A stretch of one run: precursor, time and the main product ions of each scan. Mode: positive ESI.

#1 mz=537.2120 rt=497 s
• 303.1197 <5%>
• 357.2609 <71%>
• 358.2661 <18%>
• 439.2695 <100%>
• 440.2713 <21%>
• 495.1790 <5%>
• 537.2116 <7%>

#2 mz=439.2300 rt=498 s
• 147.1467 <36%>
• 158.1172 <37%>
• 174.1249 <63%>
• 201.1669 <27%>
• 203.1347 <63%>
• 205.1621 <45%>
• 240.1281 <40%>
• 266.1476 <27%>
• 277.2615 <25%>
• 290.1833 <25%>
• 294.1210 <26%>
• 297.1403 <30%>
• 307.1308 <34%>
• 320.2313 <36%>
• 325.1317 <36%>
• 335.2597 <25%>
• 343.0645 <30%>
• 347.2451 <41%>
• 351.2330 <31%>
• 355.1736 <27%>
• 357.1266 <43%>
• 357.1556 <47%>
• 370.2346 <28%>
• 379.1694 <26%>
• 381.1620 <76%>
• 381.2545 <37%>
• 398.2459 <26%>
• 399.1497 <53%>
• 399.1699 <29%>
• 406.7901 <53%>
• 407.1106 <26%>
• 410.2108 <66%>
• 411.2796 <36%>
• 421.2000 <47%>
• 422.0667 <65%>
• 439.2328 <100%>

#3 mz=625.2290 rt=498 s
• 141.0684 <9%>
• 148.9315 <14%>
• 149.0177 <17%>
• 152.0495 <9%>
• 195.0567 <9%>
• 265.1066 <15%>
• 281.0920 <14%>
• 281.1043 <32%>
• 289.0782 <18%>
• 299.2577 <9%>
• 326.1895 <12%>
• 361.2376 <10%>
• 367.1373 <100%>
• 368.1444 <14%>
• 393.2606 <9%>
• 427.1311 <12%>
• 443.1520 <10%>
• 445.3212 <26%>
• 445.3366 <41%>
• 454.1861 <10%>
• 459.3117 <12%>
• 482.2059 <9%>
• 483.2050 <10%>
• 492.7810 <13%>
• 504.2264 <26%>
• 507.2979 <13%>
• 510.2430 <10%>
• 527.3635 <13%>
• 532.1823 <13%>
• 539.2056 <49%>
• 541.2884 <15%>
• 566.3210 <11%>
• 573.3397 <10%>
• 590.3842 <11%>
• 607.3128 <11%>
• 607.3993 <46%>

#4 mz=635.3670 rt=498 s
• 165.0206 <36%>
• 177.0480 <65%>
• 184.1372 <35%>
• 207.1077 <68%>
• 268.2000 <53%>
• 289.1033 <42%>
• 306.1628 <35%>
• 311.1317 <56%>
• 314.1386 <37%>
• 339.0854 <36%>
• 344.1412 <33%>
• 352.1367 <39%>
• 354.2422 <47%>
• 355.7549 <100%>
• 356.0863 <46%>
• 356.7260 <33%>
• 366.1776 <39%>
• 374.7145 <35%>
• 380.2467 <33%>
• 384.2196 <43%>
• 387.1328 <35%>
• 398.1469 <47%>
• 412.2369 <65%>
• 441.2803 <33%>
• 452.2452 <60%>
• 488.3186 <81%>
• 491.2694 <33%>
• 505.3077 <35%>
• 536.4431 <46%>
• 554.1762 <33%>
• 569.6078 <40%>
• 591.3271 <33%>
• 600.2343 <87%>
• 600.4837 <33%>
• 609.3256 <39%>
• 618.2872 <40%>

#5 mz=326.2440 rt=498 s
• 91.0602 <24%>
• 94.0694 <42%>
• 94.0751 <28%>
• 95.0856 <27%>
• 96.0828 <33%>
• 97.1012 <27%>
• 107.0874 <27%>
• 109.1032 <25%>
• 114.1205 <25%>
• 115.0530 <24%>
• 121.0996 <88%>
• 131.0907 <44%>
• 140.0888 <29%>
• 140.1453 <55%>
• 149.0994 <36%>
• 159.0464 <24%>
• 163.1507 <28%>
• 171.0682 <26%>
• 171.1163 <26%>
• 180.1729 <100%>
• 181.0559 <25%>
• 188.0768 <25%>
• 188.1176 <47%>
• 193.0374 <45%>
• 196.0871 <27%>
• 208.0092 <29%>
• 221.8909 <25%>
• 225.1275 <40%>
• 242.1080 <26%>
• 244.9990 <29%>
• 246.1487 <53%>
• 254.1904 <28%>
• 280.2012 <36%>
• 295.1093 <26%>
• 299.1856 <27%>
• 302.7065 <33%>

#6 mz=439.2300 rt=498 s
• 89.0580 <17%>
• 94.0609 <17%>
• 100.1136 <21%>
• 123.0430 <18%>
• 123.1196 <58%>
• 126.0919 <17%>
• 136.9206 <17%>
• 145.1049 <27%>
• 159.0781 <17%>
• 195.1036 <19%>
• 197.0746 <45%>
• 212.0826 <20%>
• 215.0596 <23%>
• 228.1833 <45%>
• 235.0949 <17%>
• 247.1351 <40%>
• 259.1165 <18%>
• 260.1417 <17%>
• 263.0718 <100%>
• 288.1649 <23%>
• 297.0256 <18%>
• 309.1881 <26%>
• 325.2386 <22%>
• 338.0485 <23%>
• 351.1641 <17%>
• 381.2533 <22%>
• 381.2699 <19%>
• 383.2031 <18%>
• 393.1577 <23%>
• 398.1697 <18%>
• 399.1674 <35%>
• 404.2204 <18%>
• 417.1410 <19%>
• 418.3123 <27%>
• 422.2630 <49%>
• 439.2354 <58%>

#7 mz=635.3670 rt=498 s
• 129.0517 <32%>
• 129.0691 <32%>
• 180.0614 <49%>
• 207.0667 <100%>
• 207.1110 <46%>
• 212.1658 <90%>
• 269.9954 <45%>
• 302.2118 <29%>
• 339.2721 <41%>
• 344.1933 <29%>
• 347.0985 <29%>
• 355.2187 <29%>
• 365.2304 <52%>
• 393.1409 <29%>
• 407.2420 <34%>
• 409.0465 <40%>
• 409.7513 <33%>
• 412.1236 <37%>
• 413.1172 <29%>
• 439.2784 <60%>
• 448.3030 <34%>
• 479.2632 <32%>
• 512.0743 <30%>
• 538.2520 <30%>
• 574.2841 <30%>
• 585.8253 <66%>
• 587.3698 <32%>
• 589.1629 <30%>
• 589.1954 <46%>
• 589.3701 <56%>
• 595.0027 <57%>
• 595.2487 <50%>
• 595.2781 <54%>
• 597.7444 <32%>
• 617.2501 <44%>

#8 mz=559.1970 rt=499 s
• 85.1026 <6%>
• 109.0992 <8%>
• 131.0840 <9%>
• 140.0344 <5%>
• 142.0688 <8%>
• 143.0361 <9%>
• 199.1522 <7%>
• 207.0667 <8%>
• 219.1123 <8%>
• 260.1319 <6%>
• 265.1101 <12%>
• 267.1228 <5%>
• 273.1529 <6%>
• 279.0472 <7%>
• 305.2224 <7%>
• 308.2438 <8%>
• 324.2908 <7%>
• 337.0854 <5%>
• 337.2884 <6%>
• 344.2349 <14%>
• 362.2472 <8%>
• 383.1851 <8%>
• 395.1648 <11%>
• 411.2759 <12%>
• 436.1853 <5%>
• 443.2839 <6%>
• 455.3152 <6%>
• 461.3065 <6%>
• 464.2419 <5%>
• 486.2639 <6%>
• 487.2340 <6%>
• 500.2930 <5%>
• 512.2936 <7%>
• 515.2233 <100%>
• 515.2615 <9%>
• 516.2272 <31%>

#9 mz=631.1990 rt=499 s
• 99.9857 <33%>
• 150.9561 <28%>
• 207.0638 <89%>
• 262.1884 <28%>
• 265.0998 <100%>
• 271.1780 <70%>
• 284.1617 <27%>
• 309.1248 <40%>
• 355.1560 <60%>
• 357.1807 <28%>
• 384.1597 <27%>
• 388.6927 <53%>
• 391.1688 <26%>
• 423.2766 <63%>
• 425.0699 <30%>
• 441.9467 <30%>
• 449.3169 <28%>
• 511.1556 <32%>
• 521.2793 <28%>
• 532.2049 <45%>
• 547.2221 <26%>
• 560.3698 <36%>
• 574.1896 <36%>
• 588.3051 <46%>
• 591.2937 <34%>
• 599.2713 <27%>
• 609.8321 <34%>
• 611.3490 <30%>
• 614.3854 <38%>
• 623.3229 <33%>
• 623.8760 <35%>

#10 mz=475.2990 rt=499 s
• 77.0360 <36%>
• 124.1109 <25%>
• 138.1438 <44%>
• 148.8940 <27%>
• 163.1593 <33%>
• 207.0685 <53%>
• 207.0768 <58%>
• 207.1529 <56%>
• 209.0797 <38%>
• 213.1914 <33%>
• 243.1738 <33%>
• 249.9033 <59%>
• 261.0822 <29%>
• 261.2014 <26%>
• 267.1259 <42%>
• 278.1753 <30%>
• 312.0829 <29%>
• 327.1614 <36%>
• 335.2233 <26%>
• 345.2165 <43%>
• 357.1343 <43%>
• 359.2784 <100%>
• 375.2255 <29%>
• 387.2354 <28%>
• 388.2011 <36%>
• 394.1018 <62%>
• 394.1142 <55%>
• 416.2164 <34%>
• 416.3322 <39%>
• 418.1606 <38%>
• 434.2614 <38%>
• 435.2384 <27%>
• 436.2110 <30%>
• 450.2628 <29%>
• 459.2235 <33%>
• 467.8753 <31%>

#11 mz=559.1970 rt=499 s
• 135.0489 <6%>
• 143.0400 <5%>
• 167.0674 <5%>
• 203.0368 <5%>
• 225.0099 <12%>
• 233.1057 <4%>
• 265.1028 <6%>
• 307.1559 <6%>
• 309.1349 <5%>
• 357.2567 <7%>
• 377.1503 <7%>
• 383.8227 <4%>
• 386.2773 <5%>
• 403.4046 <4%>
• 408.2178 <5%>
• 417.1495 <5%>
• 420.3521 <4%>
• 490.2497 <8%>
• 515.2280 <100%>
• 516.2362 <31%>
• 516.2679 <4%>
• 541.4064 <6%>

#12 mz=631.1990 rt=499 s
• 149.0262 <76%>
• 207.0614 <52%>
• 207.0782 <39%>
• 208.0725 <49%>
• 217.0041 <32%>
• 265.1072 <100%>
• 266.0784 <39%>
• 266.1227 <48%>
• 273.1951 <32%>
• 290.1566 <40%>
• 296.1451 <39%>
• 302.0908 <32%>
• 319.2013 <35%>
• 327.1132 <53%>
• 327.2122 <35%>
• 351.1067 <33%>
• 378.7174 <32%>
• 381.3104 <35%>
• 386.1837 <35%>
• 387.1544 <57%>
• 407.1610 <38%>
• 427.1455 <49%>
• 442.2702 <37%>
• 473.2322 <39%>
• 474.7103 <37%>
• 501.3297 <35%>
• 501.8034 <51%>
• 508.2787 <32%>
• 527.3899 <32%>
• 552.3052 <48%>
• 585.3013 <38%>
• 589.1283 <33%>
• 590.1700 <33%>
• 602.2881 <37%>

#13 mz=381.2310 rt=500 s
• 110.0516 <6%>
• 139.1149 <6%>
• 168.9756 <4%>
• 171.0620 <100%>
• 171.0757 <18%>
• 173.0768 <23%>
• 174.0860 <8%>
• 192.1392 <6%>
• 234.1850 <5%>
• 298.1003 <6%>
• 300.2461 <5%>
• 347.2666 <5%>

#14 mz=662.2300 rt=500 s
• 207.0658 <6%>
• 215.0936 <19%>
• 216.0957 <4%>
• 247.0944 <4%>
• 247.1034 <5%>
• 265.1071 <100%>
• 266.1103 <6%>
• 413.1174 <5%>
• 471.1632 <53%>
• 471.1822 <20%>
• 472.1682 <13%>
• 541.1808 <4%>
• 627.2039 <26%>
• 628.2090 <6%>
• 628.2343 <9%>

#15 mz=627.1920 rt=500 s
• 157.0500 <100%>
• 171.0461 <14%>
• 172.0603 <12%>
• 189.0527 <17%>
• 207.0664 <51%>
• 215.0839 <16%>
• 215.0955 <66%>
• 216.0955 <29%>
• 232.1487 <11%>
• 247.0984 <94%>
• 248.1089 <21%>
• 277.0653 <14%>
• 277.7821 <11%>
• 288.1925 <11%>
• 308.2006 <14%>
• 315.1584 <11%>
• 355.0993 <11%>
• 359.2195 <13%>
• 391.2077 <12%>
• 395.0993 <14%>
• 404.9549 <14%>
• 413.1302 <55%>
• 414.1219 <19%>
• 435.0637 <21%>
• 442.2300 <21%>
• 453.1573 <21%>
• 453.1765 <11%>
• 454.1603 <12%>
• 454.1918 <14%>
• 459.0676 <13%>
• 484.1654 <11%>
• 541.1656 <23%>
• 542.1740 <15%>
• 569.1663 <39%>
• 587.3472 <18%>
• 608.3029 <13%>

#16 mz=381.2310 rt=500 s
• 111.0859 <4%>
• 171.0624 <100%>
• 173.0794 <25%>
• 177.1258 <4%>
• 192.1362 <8%>
• 207.1760 <5%>
• 211.1180 <6%>
• 211.1384 <5%>
• 229.1367 <4%>
• 247.0428 <5%>
• 323.2749 <4%>
• 341.2087 <6%>
• 381.2254 <4%>

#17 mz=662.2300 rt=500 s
• 157.0493 <6%>
• 207.0725 <6%>
• 215.0914 <25%>
• 265.1075 <100%>
• 266.1111 <10%>
• 355.0789 <4%>
• 413.1100 <5%>
• 413.1318 <12%>
• 421.1443 <4%>
• 471.1653 <54%>
• 472.1716 <19%>
• 569.1679 <4%>
• 627.2079 <24%>
• 628.2211 <9%>

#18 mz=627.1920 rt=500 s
• 85.0285 <11%>
• 129.0493 <13%>
• 129.0574 <16%>
• 149.0246 <11%>
• 154.0738 <11%>
• 157.0517 <100%>
• 171.0471 <14%>
• 189.0612 <35%>
• 207.0770 <19%>
• 208.0670 <12%>
• 215.0880 <55%>
• 215.0969 <80%>
• 216.0924 <11%>
• 229.0953 <12%>
• 247.0921 <57%>
• 247.1056 <18%>
• 249.1574 <13%>
• 255.1698 <13%>
• 296.2271 <11%>
• 335.1023 <11%>
• 339.0858 <21%>
• 393.1906 <11%>
• 395.1037 <13%>
• 395.1255 <16%>
• 413.1238 <21%>
• 421.1566 <11%>
• 447.3148 <19%>
• 453.1457 <56%>
• 453.1711 <25%>
• 454.1615 <12%>
• 474.2437 <15%>
• 481.2302 <14%>
• 527.1622 <13%>
• 541.1750 <36%>
• 542.1686 <36%>
• 569.1627 <30%>

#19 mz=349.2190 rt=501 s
• 135.0918 <4%>
• 149.0711 <20%>
• 149.0782 <6%>
• 150.0771 <5%>
• 204.1599 <6%>
• 205.1348 <38%>
• 303.2414 <12%>
• 303.2551 <6%>
• 313.2306 <5%>
• 331.2374 <100%>
• 332.2339 <6%>
• 332.2503 <6%>

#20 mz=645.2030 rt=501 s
• 189.0536 <5%>
• 207.0661 <14%>
• 215.0918 <20%>
• 247.0960 <5%>
• 265.1076 <100%>
• 266.1091 <8%>
• 355.0839 <6%>
• 413.1229 <10%>
• 471.1642 <32%>
• 472.1754 <6%>
• 541.1716 <6%>
• 569.1614 <6%>
• 627.2043 <14%>

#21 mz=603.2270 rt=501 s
• 77.0493 <6%>
• 133.0864 <5%>
• 187.1255 <5%>
• 313.1268 <8%>
• 319.2323 <6%>
• 391.1353 <4%>
• 401.2866 <7%>
• 477.2103 <5%>
• 528.7748 <4%>
• 559.2535 <100%>
• 559.2880 <7%>
• 560.2590 <15%>
• 563.1766 <11%>

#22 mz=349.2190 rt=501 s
• 149.0681 <18%>
• 149.0785 <10%>
• 204.1590 <4%>
• 205.1327 <37%>
• 206.1407 <6%>
• 233.1660 <9%>
• 287.2522 <5%>
• 303.2451 <19%>
• 304.2329 <4%>
• 314.2348 <5%>
• 331.2374 <100%>
• 332.2383 <20%>

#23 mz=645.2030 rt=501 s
• 157.0489 <6%>
• 207.0657 <10%>
• 215.0915 <25%>
• 247.0981 <7%>
• 265.1062 <100%>
• 266.1113 <11%>
• 413.1245 <8%>
• 471.1651 <29%>
• 472.1722 <7%>
• 541.1774 <5%>
• 569.1727 <4%>
• 627.2100 <13%>
• 628.2065 <6%>

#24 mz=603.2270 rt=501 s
• 83.0841 <6%>
• 114.0972 <10%>
• 133.0841 <10%>
• 149.1001 <12%>
• 169.0287 <7%>
• 191.0723 <12%>
• 203.1389 <6%>
• 204.0699 <6%>
• 208.0002 <10%>
• 209.0770 <8%>
• 217.1272 <9%>
• 220.1933 <16%>
• 229.0494 <10%>
• 247.1364 <8%>
• 263.1543 <7%>
• 284.2080 <14%>
• 285.2046 <6%>
• 288.1949 <6%>
• 311.1267 <6%>
• 313.1374 <21%>
• 315.1497 <8%>
• 317.2905 <6%>
• 321.1083 <12%>
• 345.1305 <6%>
• 363.1216 <9%>
• 369.1735 <7%>
• 378.2080 <8%>
• 401.2823 <9%>
• 411.2101 <8%>
• 539.8297 <7%>
• 559.2495 <100%>
• 560.2711 <17%>
• 562.2748 <19%>
• 585.3708 <14%>
• 586.0104 <6%>
• 586.3785 <21%>

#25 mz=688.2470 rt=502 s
• 207.0654 <24%>
• 215.0930 <92%>
• 265.1086 <100%>
• 266.1180 <4%>
• 281.1091 <5%>
• 335.1157 <7%>
• 401.1789 <8%>
• 413.1210 <5%>
• 421.1508 <17%>
• 454.1571 <6%>
• 471.1649 <62%>
• 472.1700 <15%>
• 504.4854 <5%>
• 541.1596 <4%>
• 542.1581 <4%>
• 569.1758 <15%>
• 627.1925 <24%>
• 627.2185 <42%>
• 628.2190 <20%>

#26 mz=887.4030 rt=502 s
• 311.1280 <8%>
• 599.2650 <50%>
• 599.3002 <3%>
• 600.2556 <6%>
• 600.2774 <3%>
• 887.4006 <100%>

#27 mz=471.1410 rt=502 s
• 69.0739 <6%>
• 99.0804 <4%>
• 115.0556 <4%>
• 138.9184 <9%>
• 138.9281 <4%>
• 149.0247 <85%>
• 160.0721 <6%>
• 171.0428 <9%>
• 171.0528 <9%>
• 174.0957 <5%>
• 189.0558 <78%>
• 189.0661 <21%>
• 190.0624 <10%>
• 207.0662 <100%>
• 247.0965 <14%>
• 247.1049 <8%>
• 265.1069 <9%>
• 277.1398 <5%>
• 297.0284 <23%>
• 297.0409 <48%>
• 297.0517 <13%>
• 298.0433 <10%>
• 299.1416 <6%>
• 307.1089 <23%>
• 307.1254 <10%>
• 355.0745 <27%>
• 355.0875 <22%>
• 355.1004 <14%>
• 356.0798 <17%>
• 367.2397 <4%>
• 380.2393 <6%>
• 382.2050 <4%>
• 413.1236 <8%>
• 419.2977 <5%>
• 426.2821 <7%>
• 454.2692 <5%>

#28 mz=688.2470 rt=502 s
• 207.0638 <7%>
• 215.0913 <57%>
• 215.1044 <17%>
• 216.0990 <5%>
• 265.1096 <100%>
• 266.1134 <10%>
• 311.1320 <6%>
• 363.1120 <4%>
• 413.1284 <20%>
• 414.1322 <6%>
• 421.1522 <8%>
• 471.1676 <75%>
• 472.1637 <11%>
• 472.1806 <7%>
• 541.1884 <5%>
• 569.1581 <12%>
• 570.1876 <11%>
• 601.3538 <7%>
• 627.2033 <71%>
• 628.1980 <5%>
• 628.2168 <13%>

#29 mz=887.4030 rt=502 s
• 311.1275 <8%>
• 599.2629 <47%>
• 600.2672 <8%>
• 887.3998 <100%>

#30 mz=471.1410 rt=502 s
• 133.0323 <6%>
• 149.0171 <20%>
• 149.0236 <35%>
• 149.0311 <30%>
• 150.0256 <6%>
• 171.0444 <7%>
• 189.0560 <98%>
• 207.0652 <80%>
• 220.1825 <4%>
• 247.0957 <17%>
• 265.1052 <16%>
• 269.0713 <6%>
• 270.1479 <6%>
• 277.1769 <4%>
• 297.0396 <100%>
• 298.0456 <7%>
• 305.2005 <4%>
• 306.1090 <10%>
• 307.1090 <20%>
• 334.2307 <6%>
• 339.0871 <15%>
• 344.2680 <6%>
• 355.0824 <44%>
• 356.0862 <18%>
• 394.3054 <6%>
• 395.1128 <4%>
• 411.1977 <4%>
• 413.1057 <6%>
• 413.1255 <9%>
• 425.2760 <5%>
• 431.2422 <4%>
• 439.1927 <4%>
• 453.2832 <6%>
• 454.2533 <5%>

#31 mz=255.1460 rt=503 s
• 81.0670 <17%>
• 83.0879 <40%>
• 91.0553 <15%>
• 93.0725 <42%>
• 95.0908 <47%>
• 97.0975 <14%>
• 105.0316 <12%>
• 105.0685 <13%>
• 107.0829 <29%>
• 109.0991 <40%>
• 109.1056 <12%>
• 117.0692 <13%>
• 119.0868 <12%>
• 123.1150 <27%>
• 127.0564 <20%>
• 132.0927 <12%>
• 135.1146 <27%>
• 135.1229 <44%>
• 149.1288 <23%>
• 149.1374 <17%>
• 180.0973 <13%>
• 182.0997 <12%>
• 186.1306 <15%>
• 198.1129 <13%>
• 199.0605 <14%>
• 200.1042 <100%>
• 200.1168 <30%>
• 214.0929 <16%>
• 214.1250 <57%>
• 226.1237 <36%>
• 227.1011 <12%>
• 228.1503 <19%>
• 237.1292 <13%>
• 241.0821 <13%>
• 241.0933 <27%>
• 241.1447 <18%>

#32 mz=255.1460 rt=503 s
• 81.0709 <10%>
• 91.0278 <14%>
• 93.0708 <18%>
• 95.0864 <27%>
• 105.0664 <10%>
• 105.0730 <9%>
• 107.0841 <20%>
• 109.0987 <21%>
• 109.1066 <22%>
• 123.1157 <18%>
• 130.0739 <14%>
• 135.1181 <25%>
• 149.1311 <30%>
• 153.0983 <9%>
• 154.0807 <20%>
• 158.0975 <10%>
• 165.0735 <9%>
• 167.0807 <11%>
• 171.1140 <20%>
• 179.0924 <13%>
• 181.0866 <13%>
• 200.0988 <24%>
• 200.1109 <77%>
• 212.1073 <18%>
• 212.1530 <15%>
• 214.1221 <100%>
• 214.1302 <39%>
• 223.1402 <46%>
• 226.1180 <14%>
• 226.1272 <21%>
• 226.1372 <18%>
• 228.1353 <11%>
• 232.2101 <12%>
• 238.1548 <10%>
• 241.0799 <12%>
• 241.0894 <27%>

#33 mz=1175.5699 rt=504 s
• 311.1266 <14%>
• 311.1410 <51%>
• 433.2230 <14%>
• 509.9248 <16%>
• 546.2168 <14%>
• 550.6510 <17%>
• 599.2573 <52%>
• 599.2828 <16%>
• 627.3235 <18%>
• 659.1523 <17%>
• 683.0816 <17%>
• 728.8130 <18%>
• 755.8765 <17%>
• 780.3112 <17%>
• 790.1390 <14%>
• 869.2982 <15%>
• 869.4204 <19%>
• 887.3965 <100%>
• 887.4321 <33%>
• 888.4039 <30%>
• 891.4100 <26%>
• 906.6617 <28%>
• 910.4701 <14%>
• 937.0098 <28%>
• 948.1433 <23%>
• 997.1031 <14%>
• 1008.2706 <33%>
• 1026.8326 <21%>
• 1043.0350 <18%>
• 1044.4667 <23%>
• 1047.4338 <14%>
• 1071.5132 <23%>
• 1117.3945 <21%>
• 1134.5638 <19%>
• 1147.9222 <21%>
• 1173.6790 <17%>

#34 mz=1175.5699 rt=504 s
• 293.0520 <13%>
• 311.1243 <11%>
• 392.2490 <9%>
• 599.2125 <10%>
• 599.2402 <9%>
• 599.2739 <43%>
• 626.2744 <14%>
• 664.9237 <9%>
• 828.3738 <9%>
• 837.3508 <11%>
• 867.4070 <21%>
• 869.3795 <14%>
• 875.3767 <12%>
• 879.3278 <14%>
• 881.4136 <9%>
• 887.3932 <100%>
• 887.4481 <21%>
• 887.4750 <22%>
• 888.3834 <10%>
• 888.4200 <10%>
• 892.3797 <12%>
• 901.9309 <16%>
• 908.4456 <10%>
• 908.8702 <12%>
• 909.3710 <22%>
• 909.7937 <10%>
• 909.8181 <13%>
• 910.4310 <13%>
• 910.5182 <13%>
• 994.1166 <15%>
• 1042.3700 <9%>
• 1042.9810 <20%>
• 1044.4523 <12%>
• 1115.6135 <20%>
• 1156.7153 <11%>
• 1157.5352 <11%>

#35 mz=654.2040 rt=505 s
• 149.0228 <21%>
• 189.0551 <6%>
• 207.0653 <100%>
• 208.0646 <4%>
• 208.0749 <4%>
• 265.1072 <67%>
• 266.1133 <7%>
• 355.0839 <10%>
• 413.1231 <33%>
• 414.1284 <10%>
• 471.1639 <20%>
• 561.1505 <5%>
• 619.1809 <39%>
• 620.1837 <20%>

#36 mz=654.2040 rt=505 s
• 149.0241 <18%>
• 207.0652 <100%>
• 208.0667 <4%>
• 247.0966 <4%>
• 265.1067 <72%>
• 413.1238 <39%>
• 414.1271 <7%>
• 471.1685 <19%>
• 472.1700 <5%>
• 561.1471 <6%>
• 619.1796 <45%>
• 620.1803 <12%>
• 620.2099 <5%>

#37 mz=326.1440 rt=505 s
• 98.0599 <71%>
• 103.0546 <24%>
• 131.0487 <100%>
• 132.0516 <4%>
• 150.0912 <18%>
• 161.0599 <14%>
• 165.1144 <23%>

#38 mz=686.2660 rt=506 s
• 207.0663 <12%>
• 238.1460 <8%>
• 239.1377 <4%>
• 239.1571 <6%>
• 256.1537 <42%>
• 257.1666 <4%>
• 265.1052 <9%>
• 265.1130 <19%>
• 274.1867 <6%>
• 289.3147 <4%>
• 323.1936 <7%>
• 355.0822 <12%>
• 413.1246 <100%>
• 414.1250 <15%>
• 414.1464 <10%>
• 462.2244 <5%>
• 568.2137 <4%>
• 605.2736 <4%>
• 627.2269 <4%>
• 668.2712 <22%>
• 669.2692 <11%>

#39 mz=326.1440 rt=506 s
• 98.0599 <82%>
• 103.0543 <26%>
• 131.0489 <100%>
• 132.0522 <5%>
• 150.0908 <23%>
• 161.0597 <19%>
• 165.1147 <29%>

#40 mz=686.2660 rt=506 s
• 180.1029 <18%>
• 180.1166 <7%>
• 181.1034 <5%>
• 198.1208 <4%>
• 207.0723 <11%>
• 211.9371 <5%>
• 238.1402 <10%>
• 247.0945 <6%>
• 256.1567 <42%>
• 257.1541 <5%>
• 265.1092 <15%>
• 297.0412 <4%>
• 393.1451 <6%>
• 395.1084 <5%>
• 404.1704 <4%>
• 413.1245 <100%>
• 414.1286 <30%>
• 430.1510 <9%>
• 453.1546 <6%>
• 463.2265 <9%>
• 668.2685 <16%>
• 669.3668 <4%>

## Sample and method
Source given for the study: cover crops
Preparation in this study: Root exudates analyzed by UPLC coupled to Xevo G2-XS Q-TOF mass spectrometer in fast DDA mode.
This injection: material: root exudate
Dataset: CoverCrop RootExudates LCMS/MS DDA
